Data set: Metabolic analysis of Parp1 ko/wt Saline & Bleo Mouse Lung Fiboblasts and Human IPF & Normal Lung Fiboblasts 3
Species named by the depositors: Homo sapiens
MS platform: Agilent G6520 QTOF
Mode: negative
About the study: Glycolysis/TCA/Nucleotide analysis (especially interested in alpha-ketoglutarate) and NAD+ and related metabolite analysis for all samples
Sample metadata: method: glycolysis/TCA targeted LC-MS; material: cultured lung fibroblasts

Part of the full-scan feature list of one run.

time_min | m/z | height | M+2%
10.98 | 522.281 | 5.6e3 | -
11.00 | 140.011 | 5.8e3 | -
11.02 | 214.048 | 1.0e5 | 2
11.02 | 247.040 | 2.8e4 | -
11.02 | 272.006 | 2.5e4 | 33
11.02 | 544.266 | 5.3e3 | -
11.02 | 113.034 | 4.9e3 | -
11.05 | 131.045 | 2.6e4 | -
11.05 | 249.037 | 1.1e4 | -
11.05 | 331.961 | 5.7e3 | -
11.05 | 387.923 | 4.6e3 | 94
11.07 | 261.056 | 6.0e3 | -
11.07 | 248.044 | 3.7e3 | -
11.08 | 329.964 | 7.8e3 | -
11.08 | 703.188 | 4.7e3 | -
11.10 | 447.878 | 4.0e3 | -
11.12 | 701.189 | 1.1e4 | -
11.12 | 208.934 | 5.0e3 | -
11.18 | 300.038 | 7.8e3 | -
11.23 | 298.989 | 8.9e3 | -
11.23 | 152.883 | 4.5e3 | -
11.23 | 148.985 | 3.8e3 | -
11.25 | 221.012 | 2.2e4 | 8
11.27 | 957.968 | 1.3e5 | -
11.27 | 199.037 | 9.5e3 | -
11.27 | 326.758 | 4.5e3 | -
11.27 | 959.973 | 4.2e3 | -
11.28 | 270.797 | 1.0e4 | -
11.28 | 92.927 | 9.4e3 | -
11.28 | 328.755 | 3.8e3 | -
11.28 | 272.794 | 3.4e3 | -
11.30 | 268.800 | 1.5e4 | -
11.30 | 266.803 | 9.7e3 | -
11.30 | 150.886 | 4.5e3 | -
11.30 | 502.630 | 4.2e3 | -
11.30 | 504.627 | 3.9e3 | -
11.32 | 1010.025 | 2.9e4 | 5
11.32 | 187.042 | 1.1e4 | -
11.32 | 146.982 | 8.9e3 | -
11.32 | 94.924 | 6.5e3 | -
